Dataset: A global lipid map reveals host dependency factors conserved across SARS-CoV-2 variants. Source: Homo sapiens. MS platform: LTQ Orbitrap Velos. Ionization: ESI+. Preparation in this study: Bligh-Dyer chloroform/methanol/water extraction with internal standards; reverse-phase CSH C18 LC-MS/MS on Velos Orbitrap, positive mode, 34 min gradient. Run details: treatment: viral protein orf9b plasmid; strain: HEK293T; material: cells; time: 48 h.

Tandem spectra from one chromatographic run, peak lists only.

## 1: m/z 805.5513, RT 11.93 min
414.2421=999 / 415.2552=582 / 413.2358=556

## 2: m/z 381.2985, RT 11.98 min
380.3509=999 / 381.2986=465 / 381.3477=252 / 380.3103=16 / 381.2592=15 / 380.2565=10

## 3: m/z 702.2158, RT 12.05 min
444.9979=999 / 643.5935=767 / 429.1039=620 / 503.3874=548 / 617.0342=548 / 684.8564=371 / 620.1161=224 / 355.0966=216 / 683.5930=215 / 423.2978=214 / 642.3091=181 / 601.6176=174 / 612.4561=174 / 644.5791=168

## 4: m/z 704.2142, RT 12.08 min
528.6011=999 / 686.6644=929 / 645.4153=736 / 669.3396=730 / 684.1734=713 / 589.4280=525 / 431.2118=439 / 629.7720=390 / 373.1254=375 / 646.4955=350 / 641.9503=335 / 650.7664=335 / 184.0581=329 / 223.1176=320

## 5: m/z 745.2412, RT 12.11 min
685.5699=999 / 184.0958=523 / 663.0220=408 / 604.6738=374 / 728.7139=341 / 703.4637=284 / 727.6376=256 / 726.7497=245 / 621.2645=212 / 558.4747=200 / 303.2310=175 / 660.2642=163 / 601.0418=155 / 242.1707=143

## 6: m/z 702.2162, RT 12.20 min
685.5790=999 / 684.6998=422 / 604.7460=296 / 617.2690=246 / 503.3793=243 / 620.2220=220 / 644.4154=201 / 667.2619=177 / 445.2455=168 / 315.2840=165 / 643.7049=161 / 357.2375=157 / 392.3675=156 / 227.1346=152

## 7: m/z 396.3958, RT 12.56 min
338.3241=999 / 339.6843=563 / 290.6814=519 / 336.3293=507 / 320.7284=494 / 141.1423=476 / 175.0362=476 / 175.0490=473 / 100.9810=461 / 186.2291=456 / 339.0363=456 / 340.2880=433

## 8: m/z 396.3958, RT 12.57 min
378.3619=999 / 379.4485=622 / 337.2864=332 / 314.1651=300 / 250.3129=236 / 223.2715=195 / 296.3593=187 / 369.2467=158 / 376.2499=150 / 324.3781=133 / 310.3220=131 / 339.0825=130 / 171.2057=127 / 329.3633=126

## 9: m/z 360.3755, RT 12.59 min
342.3289=999 / 268.2612=282 / 106.1319=259 / 278.9642=246 / 276.3233=155 / 263.1693=141 / 328.1169=134 / 91.0659=109 / 287.2155=105 / 179.2208=96 / 302.3412=85 / 106.9823=76 / 318.2122=71 / 283.2787=59

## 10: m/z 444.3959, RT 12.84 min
427.3938=999 / 386.3358=465 / 429.1408=134 / 304.3184=130 / 384.2867=124 / 312.3797=121 / 359.2470=96 / 293.9779=88 / 352.4117=75 / 339.4188=70 / 278.0406=69 / 356.6778=67 / 343.2599=64 / 328.2977=60

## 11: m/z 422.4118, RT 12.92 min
404.4272=999 / 405.3677=678 / 265.7520=514 / 364.3201=335 / 378.0021=264 / 295.1901=230 / 268.3268=174 / 354.9821=165 / 412.8330=164 / 256.1192=143 / 387.1931=136 / 250.2455=132 / 255.0627=123 / 313.2722=123

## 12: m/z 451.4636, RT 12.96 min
433.4313=999 / 393.2814=484 / 369.0162=388 / 391.2811=339 / 434.4536=288 / 410.2314=282 / 223.1674=209 / 265.2414=199 / 395.3325=195 / 293.3043=188 / 442.2480=186 / 325.0457=169 / 375.3855=165 / 249.0920=143

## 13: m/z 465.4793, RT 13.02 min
447.3823=999 / 405.1773=770 / 383.0828=492 / 448.1971=307 / 407.0002=284 / 334.2558=181 / 365.1542=177 / 397.3940=165 / 329.3990=163 / 381.3178=156 / 274.2194=137 / 251.2205=135 / 335.2145=130 / 265.1342=125

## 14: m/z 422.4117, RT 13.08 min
405.3954=999 / 404.3106=440 / 390.3168=396 / 321.1909=342 / 339.9715=256 / 281.2419=187 / 288.3564=174 / 387.2093=163 / 403.3504=142 / 154.9878=139 / 267.1044=127 / 341.2799=123 / 350.3626=123 / 279.1950=122

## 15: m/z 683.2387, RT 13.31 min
423.8814=999 / 535.1840=909 / 665.5144=789 / 601.3163=785 / 585.7054=657 / 623.4191=644 / 378.9808=626 / 617.4382=589 / 647.2791=579 / 650.5028=541 / 519.4232=501 / 477.1207=465 / 599.4826=455 / 427.0984=407

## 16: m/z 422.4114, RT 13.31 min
408.0892=999 / 405.4319=847 / 250.2392=514 / 413.3769=282 / 341.1027=266 / 173.1625=255 / 252.2823=207 / 394.4395=126 / 266.1594=107 / 126.0567=107 / 156.0610=98 / 362.3658=85 / 326.3939=80 / 110.1104=73

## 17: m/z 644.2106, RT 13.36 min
595.1170=999 / 355.0847=648 / 357.0161=495 / 626.4385=475 / 627.4749=449 / 447.0909=430 / 373.1015=376 / 371.1412=323 / 545.4417=300 / 592.9387=223 / 609.1509=209 / 593.7670=197 / 372.3391=195 / 446.2177=187

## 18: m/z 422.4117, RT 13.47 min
404.6583=999 / 405.4396=784 / 209.1401=466 / 308.0030=328 / 362.3629=244 / 341.1184=234 / 365.2637=231 / 157.0326=209 / 377.7955=193 / 363.4453=164 / 340.1424=152 / 263.0741=150 / 277.1962=141 / 201.2576=138

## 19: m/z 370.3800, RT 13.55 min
352.3248=999 / 310.3102=364 / 239.0984=343 / 299.0638=340 / 299.9326=331 / 366.0291=320 / 182.1823=313 / 346.6867=305 / 116.1116=293 / 259.1779=293 / 213.1753=291 / 182.1372=282

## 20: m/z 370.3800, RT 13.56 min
227.2207=999 / 353.3684=444 / 282.2000=127 / 311.3553=125 / 281.3202=95 / 325.8083=80 / 327.3352=75 / 204.2357=70 / 244.3079=69 / 342.3259=67 / 169.1825=62 / 265.2783=59 / 288.3125=51 / 360.2961=50

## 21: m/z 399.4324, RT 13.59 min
339.3455=999 / 338.3412=299 / 199.0732=237 / 368.9824=150 / 309.1508=136 / 165.8335=134 / 171.2103=127

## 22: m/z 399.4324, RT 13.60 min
299.1703=999 / 339.3795=214 / 199.1464=188 / 255.2736=182 / 382.4503=135 / 129.0932=112 / 296.3063=90 / 273.2925=90 / 312.3673=64 / 333.3084=57 / 279.2559=36 / 87.1047=31

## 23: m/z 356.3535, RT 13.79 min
356.3587=999 / 339.3453=461 / 268.1130=184 / 239.1949=142 / 106.0047=128 / 337.4030=105 / 282.2031=104 / 312.3743=96 / 265.2558=88 / 123.1146=50 / 231.2686=42 / 140.1729=39 / 299.2405=38 / 278.1723=34

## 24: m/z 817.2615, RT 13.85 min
799.5408=999 / 433.1913=963 / 505.2310=367 / 282.9082=230 / 757.5308=106 / 464.3530=97 / 415.2491=92 / 800.7189=91 / 675.1810=89 / 313.1726=75 / 529.9371=73 / 487.2869=72 / 732.1042=71 / 412.6799=68

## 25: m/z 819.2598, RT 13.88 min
800.6057=999 / 433.3049=569 / 801.7284=443 / 784.6641=370 / 434.3307=322 / 184.1231=282 / 283.0932=274 / 481.4263=265 / 785.7082=258 / 459.2678=160 / 760.4971=142 / 761.4064=129 / 506.4814=122 / 759.0621=116

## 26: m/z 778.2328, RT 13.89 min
743.0887=999 / 741.9033=530 / 505.1653=508 / 184.0936=416 / 503.1772=269 / 760.6003=268 / 431.1424=264 / 429.0930=232 / 759.7104=204 / 447.1939=193 / 521.2517=191 / 371.0207=186 / 357.0872=157 / 283.0664=152

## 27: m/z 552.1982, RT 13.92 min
111.0990=999 / 487.4504=993 / 546.5022=993 / 191.1847=988 / 324.0199=953 / 154.8555=951 / 199.9434=939 / 250.7699=935 / 533.2689=920 / 258.7198=904 / 252.1205=903 / 183.1679=884 / 397.1505=875 / 141.8712=834

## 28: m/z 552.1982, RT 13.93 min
535.4756=999 / 534.6155=326 / 533.8845=201 / 496.3372=143 / 221.0353=115 / 239.0440=114 / 467.3319=113 / 123.1287=109 / 524.4255=94 / 297.1158=93 / 283.3106=92 / 309.1603=85 / 163.9722=84 / 519.3728=84

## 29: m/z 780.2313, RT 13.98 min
745.0169=999 / 721.6208=857 / 505.0765=655 / 763.6136=527 / 184.0771=448 / 761.6841=409 / 698.6486=376 / 762.6972=344 / 432.0623=312 / 283.1286=294 / 743.8118=290 / 433.1517=266 / 506.1450=262 / 284.2056=237

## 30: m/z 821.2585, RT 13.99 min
761.4858=999 / 802.5675=545 / 762.4368=505 / 339.3927=456 / 739.4727=401 / 803.5973=371 / 635.4957=319 / 482.3148=274 / 385.2277=270 / 636.6752=237 / 311.2048=137 / 459.3693=129 / 433.3114=128 / 521.5734=128

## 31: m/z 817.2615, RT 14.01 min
799.4223=999 / 505.3360=331 / 282.9743=224 / 800.4960=212 / 575.6491=181 / 487.2224=149 / 437.3561=146 / 735.2006=133 / 757.7591=119 / 489.2299=106 / 435.0497=86 / 617.7706=85 / 734.4590=72 / 693.4199=68

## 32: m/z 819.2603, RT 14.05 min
800.5610=999 / 801.6862=545 / 481.3247=413 / 784.6788=315 / 459.2676=257 / 698.4659=198 / 184.0646=140 / 506.2460=120 / 758.8232=120 / 785.7175=113 / 433.2884=108 / 802.3996=105 / 701.4738=98 / 782.6101=93

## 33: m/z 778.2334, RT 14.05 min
760.6376=999 / 183.9928=732 / 759.5842=510 / 695.7148=239 / 372.1877=227 / 313.3052=214 / 742.3226=196 / 743.1296=193 / 718.4620=185 / 696.5320=176 / 719.5063=175 / 431.0226=165 / 373.0480=141 / 519.1583=139

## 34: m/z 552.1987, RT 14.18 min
141.9605=999 / 409.6798=974 / 176.1655=970 / 525.2880=966 / 198.1437=944 / 244.2217=931 / 146.1376=922 / 423.3940=883 / 245.9851=865 / 311.9697=863 / 275.1689=839 / 118.9448=803 / 170.1216=769

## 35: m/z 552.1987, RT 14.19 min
371.1063=999 / 535.4529=345 / 445.1967=315 / 534.4741=237 / 355.1097=189 / 444.4719=136 / 385.2420=126 / 239.2280=125 / 496.2891=116 / 533.5977=111 / 221.1656=108 / 470.1920=94 / 199.1391=93 / 372.1436=73

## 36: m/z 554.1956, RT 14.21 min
537.5136=999 / 268.3042=941 / 536.5703=810 / 287.3296=637 / 447.1591=347 / 468.8560=334 / 373.0952=324 / 371.2061=254 / 446.4703=230 / 512.4305=137 / 535.8044=129 / 437.0359=121 / 369.3546=118 / 311.1858=114

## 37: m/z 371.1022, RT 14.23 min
285.0105=999 / 355.0720=363 / 91.0579=339 / 299.0657=141 / 310.3107=139 / 111.0447=132 / 155.8402=79 / 169.9216=79 / 214.8846=78 / 270.7788=72 / 151.8151=70 / 117.8636=64 / 97.1026=64 / 175.1478=63

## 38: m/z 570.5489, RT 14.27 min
272.2829=999 / 225.1697=406 / 553.4153=204 / 328.4050=165 / 552.3967=105 / 496.5629=102 / 371.2764=96 / 570.5474=95 / 135.1019=76 / 137.1085=67 / 123.1161=55 / 121.0401=49 / 163.0867=45 / 151.1965=44

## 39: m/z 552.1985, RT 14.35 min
268.2651=999 / 311.3066=933 / 487.1368=229 / 225.0524=224 / 126.0974=223 / 493.0599=210 / 101.9127=199 / 178.9701=197 / 310.8393=197 / 401.0843=193 / 386.3279=192 / 283.0085=192 / 150.0491=186 / 122.0088=170

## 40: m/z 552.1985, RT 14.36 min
311.2784=999 / 371.1765=931 / 445.1310=385 / 535.5693=303 / 268.3279=301 / 534.5267=274 / 533.6074=155 / 240.2641=134 / 312.0042=112 / 467.0518=98 / 482.4698=72 / 429.1656=65 / 460.2532=54 / 223.2103=51

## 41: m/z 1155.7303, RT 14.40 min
1082.3143=999 / 1138.2319=748 / 1097.7771=637 / 792.7794=620 / 1097.1274=572 / 827.5117=531 / 1125.8237=489 / 1048.3276=482 / 758.5120=456 / 1110.8987=447 / 825.4730=430 / 812.9258=391 / 1036.5386=374 / 1106.8943=363

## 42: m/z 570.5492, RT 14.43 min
272.3156=999 / 225.1922=338 / 553.4290=256 / 328.3813=123 / 496.6516=100 / 552.2847=79 / 135.1382=73 / 371.3590=70 / 121.1294=64 / 137.1215=63 / 149.1635=51 / 163.1286=51 / 151.1506=50 / 283.2752=33

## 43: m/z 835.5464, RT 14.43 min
266.0045=999 / 570.5491=274 / 168.0271=244 / 120.9666=125 / 592.5350=41 / 272.2976=32

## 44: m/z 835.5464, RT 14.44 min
265.9485=999 / 570.5723=429 / 690.5390=157 / 737.7001=72 / 592.6163=63 / 817.6203=50 / 650.6475=37 / 799.3242=35 / 777.2704=31

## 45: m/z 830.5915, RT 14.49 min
772.6144=999 / 571.7633=491 / 811.9536=435 / 645.7191=428 / 771.6797=354 / 748.4041=296 / 745.6529=290 / 524.7965=284 / 812.8352=271 / 565.4855=230 / 813.7165=217 / 773.5566=217 / 283.2019=195 / 713.6102=183

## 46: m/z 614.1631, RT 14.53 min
597.2675=999 / 596.5627=498 / 299.1151=389 / 594.9600=289 / 357.0722=242 / 297.1279=220 / 281.0795=219 / 283.0691=193 / 415.3122=193 / 298.1551=183 / 595.7503=177 / 301.1234=133 / 373.1101=106 / 281.9936=101

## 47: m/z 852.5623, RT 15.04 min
184.0740=999 / 286.9913=785 / 765.4420=221 / 238.8645=47 / 444.5040=46 / 268.9829=45 / 243.1815=44 / 506.5502=44 / 323.9954=42 / 355.3719=42 / 745.9575=41 / 492.6015=41 / 269.1936=41 / 393.2993=40

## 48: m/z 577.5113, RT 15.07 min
266.2219=999 / 265.2039=968 / 237.1924=830 / 238.1737=815 / 135.1009=354 / 267.2601=330 / 322.3153=318 / 502.5081=298 / 503.5872=238 / 248.2545=227 / 149.1258=219 / 239.2310=190 / 247.2058=179 / 219.1729=176

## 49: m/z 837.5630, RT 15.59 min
652.6199=999 / 651.6202=165 / 653.2468=55 / 777.7039=45 / 739.3672=39

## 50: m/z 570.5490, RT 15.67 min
272.2757=999 / 225.1799=497 / 254.2684=217 / 328.2870=140 / 496.5522=135 / 135.1591=100 / 149.0889=68 / 123.0472=58 / 137.1350=54 / 271.3138=51 / 121.0443=50 / 158.1476=42 / 163.0810=40 / 207.1908=40

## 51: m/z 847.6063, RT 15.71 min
509.2606=999 / 789.4094=600 / 662.6794=377 / 735.5692=313 / 765.5363=293 / 706.7480=248 / 603.7215=227 / 283.0052=218 / 828.6909=215 / 749.5503=190 / 604.7817=187 / 507.3610=181 / 459.3824=178 / 746.0003=172

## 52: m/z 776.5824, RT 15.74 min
522.3984=999 / 504.4026=513 / 184.0282=422 / 717.4604=151 / 758.6232=91

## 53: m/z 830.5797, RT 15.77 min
743.4723=999 / 812.5748=396 / 645.5417=228 / 570.6423=174 / 744.4870=153 / 571.5769=138 / 265.9992=127 / 771.5490=104 / 813.6004=88 / 745.5717=74 / 475.3125=57 / 736.6456=53 / 769.5753=47 / 756.5291=46

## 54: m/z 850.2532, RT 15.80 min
355.0710=999 / 184.0745=514 / 299.0637=481 / 359.0295=473 / 285.0115=390 / 223.0643=268 / 149.0449=187 / 281.0037=154 / 281.0517=138 / 283.0197=130 / 341.0206=103 / 429.0877=101 / 570.5468=91 / 415.0392=68

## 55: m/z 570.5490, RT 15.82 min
272.2837=999 / 225.1725=440 / 254.2782=179 / 149.1094=66 / 123.0569=55 / 570.5568=51 / 207.1613=44 / 158.1706=44 / 121.0655=44 / 271.3051=41 / 137.1516=39

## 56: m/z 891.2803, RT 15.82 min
283.0198=999 / 302.9651=159 / 745.4775=155 / 746.4811=148 / 609.5289=128 / 649.5168=107 / 631.5063=102 / 265.0088=77 / 401.2433=57 / 463.2213=49 / 320.9665=40

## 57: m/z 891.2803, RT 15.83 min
631.5510=999 / 609.5478=695 / 745.5100=688 / 746.5956=384 / 283.0204=341 / 649.5616=107 / 302.9514=96 / 729.6287=72 / 816.5286=50 / 817.6040=48 / 581.4362=41 / 571.6337=34

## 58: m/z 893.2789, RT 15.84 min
283.0199=999 / 266.0041=591 / 650.5236=179 / 284.0233=161 / 168.0277=158 / 610.5262=132 / 265.0087=86 / 632.5093=72 / 649.5170=60 / 868.2157=50 / 842.1692=50 / 832.9730=48 / 93.0701=48 / 402.2414=48

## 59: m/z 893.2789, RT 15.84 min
632.6021=999 / 610.6216=892 / 283.0780=456 / 265.9226=413 / 633.6334=372 / 650.5720=232 / 649.5141=212 / 747.6425=185 / 631.5540=170 / 627.4587=153 / 611.6229=152 / 609.6613=131 / 628.6814=91 / 284.0362=70

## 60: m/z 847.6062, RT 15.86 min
789.4138=999 / 221.9316=142 / 509.5468=113 / 587.6233=106 / 564.6679=98 / 283.0262=74 / 462.0751=70 / 760.7324=61 / 487.3573=58 / 648.4789=57 / 459.3168=56 / 787.5909=56 / 828.6436=53 / 506.3641=48

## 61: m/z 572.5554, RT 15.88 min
273.2795=999 / 272.2588=924 / 225.1737=505 / 226.1752=390 / 274.2636=291 / 255.2682=200 / 254.2456=179 / 329.3705=178 / 497.6889=147 / 135.0104=130 / 227.2303=122 / 498.5995=94 / 137.1619=90 / 149.1246=87

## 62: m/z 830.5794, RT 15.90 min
743.5309=999 / 570.6503=356 / 772.6568=244 / 812.4831=207 / 771.5886=142 / 645.6084=115 / 744.6782=108 / 184.0237=87 / 623.5419=78 / 571.7214=70 / 690.3627=55 / 265.9731=53 / 631.6446=52 / 517.1208=49

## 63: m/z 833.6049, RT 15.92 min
495.4307=999 / 815.6702=503 / 647.5209=333 / 745.5856=264 / 773.7225=262 / 648.6542=208 / 759.7175=163 / 746.5900=142 / 734.6835=133 / 494.3528=127 / 208.0149=122 / 591.0929=117 / 816.7179=106 / 184.1980=104

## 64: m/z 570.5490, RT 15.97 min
272.2929=999 / 225.1892=506 / 328.3717=134 / 135.1387=104 / 496.6653=100 / 149.1647=66 / 207.1777=60 / 122.9674=46 / 137.1655=45 / 162.9875=42 / 553.5191=40 / 158.1442=39 / 151.0932=35

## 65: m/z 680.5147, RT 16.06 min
184.0739=999 / 185.0775=262 / 186.0782=112

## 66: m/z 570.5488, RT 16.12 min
272.2816=999 / 225.1844=483 / 254.2636=219 / 135.0516=127 / 328.3591=107 / 496.4849=99 / 149.1738=67 / 271.2847=66 / 137.1269=56 / 121.0652=50 / 207.2206=41 / 123.1139=39 / 151.1834=32

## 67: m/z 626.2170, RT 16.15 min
341.3534=999 / 342.3354=211 / 519.1819=203 / 339.3895=92 / 429.2301=70 / 313.2450=64 / 281.1208=58 / 607.7808=32 / 285.3186=31

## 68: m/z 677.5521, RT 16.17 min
184.0739=999 / 185.0775=305 / 186.0778=146

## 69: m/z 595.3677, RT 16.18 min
577.4911=999 / 576.4945=353 / 328.3506=335 / 535.5657=306 / 537.4974=249 / 380.1412=122 / 322.3894=120 / 329.1158=110 / 521.3272=103 / 349.2713=98 / 367.3925=93 / 280.3230=92 / 506.5448=85 / 479.3286=79

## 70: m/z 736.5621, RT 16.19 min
718.5967=999 / 595.5920=900 / 678.4866=713 / 184.0430=272 / 551.5630=228 / 719.5375=69 / 706.6392=56 / 341.2867=45 / 680.0886=43 / 696.4614=38 / 648.4406=36 / 464.3181=36 / 166.1283=32 / 184.8162=31

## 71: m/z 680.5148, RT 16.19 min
184.0739=999 / 185.0775=284 / 186.0783=129

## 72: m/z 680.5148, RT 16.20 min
184.0074=999 / 185.0079=273 / 186.0032=104

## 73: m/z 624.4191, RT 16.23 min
537.4015=999 / 536.7611=236 / 606.5555=225 / 607.3619=213 / 369.1790=193 / 295.1494=167 / 340.2570=142 / 312.3211=141 / 451.3546=131 / 447.2138=116 / 357.2415=107 / 338.2990=107 / 540.4197=82 / 407.1559=68

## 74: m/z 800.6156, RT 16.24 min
617.4538=999 / 712.4908=836 / 713.4940=796 / 184.0739=673 / 146.9825=510 / 595.4781=232 / 460.2526=196 / 741.4525=159 / 461.2555=112 / 616.5067=111 / 470.2664=106 / 459.2484=100 / 570.5435=81 / 340.2938=75

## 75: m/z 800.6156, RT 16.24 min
741.4565=999 / 712.5040=751 / 713.5074=545 / 740.5189=186 / 617.5231=183 / 461.2282=172 / 460.2693=163 / 570.5209=127 / 601.5336=119 / 231.0854=105 / 781.5526=103 / 459.2863=99 / 782.5739=59 / 739.5726=53

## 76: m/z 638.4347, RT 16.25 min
102.1281=999 / 514.4610=473 / 146.9824=149

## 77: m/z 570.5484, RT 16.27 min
272.3398=999 / 225.2032=429 / 135.1099=120 / 496.5853=112 / 149.0578=86 / 121.0478=52 / 151.1183=49 / 123.0929=42 / 172.2162=41 / 153.1995=35 / 162.9889=33

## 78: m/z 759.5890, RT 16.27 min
701.5338=999 / 576.6934=532 / 759.5999=395 / 683.2681=323 / 340.2846=312 / 504.1034=286 / 618.7589=258 / 184.1479=250 / 574.5078=182 / 742.5441=176 / 604.5895=163 / 434.3116=158 / 674.5872=131 / 715.4294=122

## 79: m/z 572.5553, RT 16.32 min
273.3073=999 / 272.3023=885 / 225.1975=506 / 226.2097=441 / 274.3229=269 / 254.2932=238 / 255.2913=209 / 329.3943=152 / 135.1479=138 / 328.3345=102 / 123.0488=100 / 136.0829=80 / 121.1465=74 / 227.2900=67

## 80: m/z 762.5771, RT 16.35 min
184.0740=999 / 195.0042=188 / 323.9968=60 / 193.1489=46 / 109.1083=45 / 606.3906=43 / 599.8702=41 / 530.9255=41 / 201.0416=41 / 475.3531=39 / 464.4439=38 / 224.8015=38 / 301.2687=38 / 461.3201=38

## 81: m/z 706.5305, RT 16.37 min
184.0739=999 / 185.0775=274 / 186.0783=129

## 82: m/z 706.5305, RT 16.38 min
184.0184=999 / 185.0169=286 / 186.0361=122

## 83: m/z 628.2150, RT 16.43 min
373.0907=999 / 339.2960=918 / 447.1663=642 / 371.0477=501 / 372.1006=471 / 345.2889=400 / 357.1196=366 / 355.0694=216 / 340.3206=180 / 446.1597=145 / 356.1044=138 / 521.1851=132 / 346.2651=122 / 445.1319=111

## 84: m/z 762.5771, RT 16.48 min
184.0738=999 / 323.9900=52 / 282.7310=44 / 442.0565=44 / 253.8649=39 / 100.0088=38 / 221.0092=38 / 251.2528=34 / 187.1065=32

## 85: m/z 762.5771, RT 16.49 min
704.4232=999 / 621.5881=720 / 184.1092=278 / 577.6467=222 / 744.6760=114 / 576.5502=84 / 550.4697=73 / 563.7343=55 / 337.2786=54 / 476.4679=43 / 579.6367=43 / 702.8314=34 / 701.7291=31 / 482.3641=30

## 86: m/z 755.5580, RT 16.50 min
184.0738=999 / 570.5489=388 / 185.0775=152 / 225.2224=35 / 299.2616=33 / 755.5648=33 / 222.0155=30

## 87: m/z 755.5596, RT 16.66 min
570.6011=999 / 184.0458=547 / 695.5460=196 / 696.5204=168 / 185.0123=80 / 571.3956=49 / 694.5247=35

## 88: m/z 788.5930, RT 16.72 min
730.6172=999 / 647.6713=252 / 603.5823=173 / 184.1236=129 / 770.7282=124 / 577.7087=102 / 602.6398=89 / 729.7849=84 / 728.6788=51 / 589.6776=48 / 601.6121=32

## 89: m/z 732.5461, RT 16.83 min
184.0343=999 / 185.0493=293 / 186.0638=121

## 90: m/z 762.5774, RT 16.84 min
184.0741=999 / 621.4892=157 / 104.1079=32

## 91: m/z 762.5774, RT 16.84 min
621.5248=999 / 704.4688=157 / 184.0776=153 / 577.6485=106 / 744.7286=60 / 622.1897=37
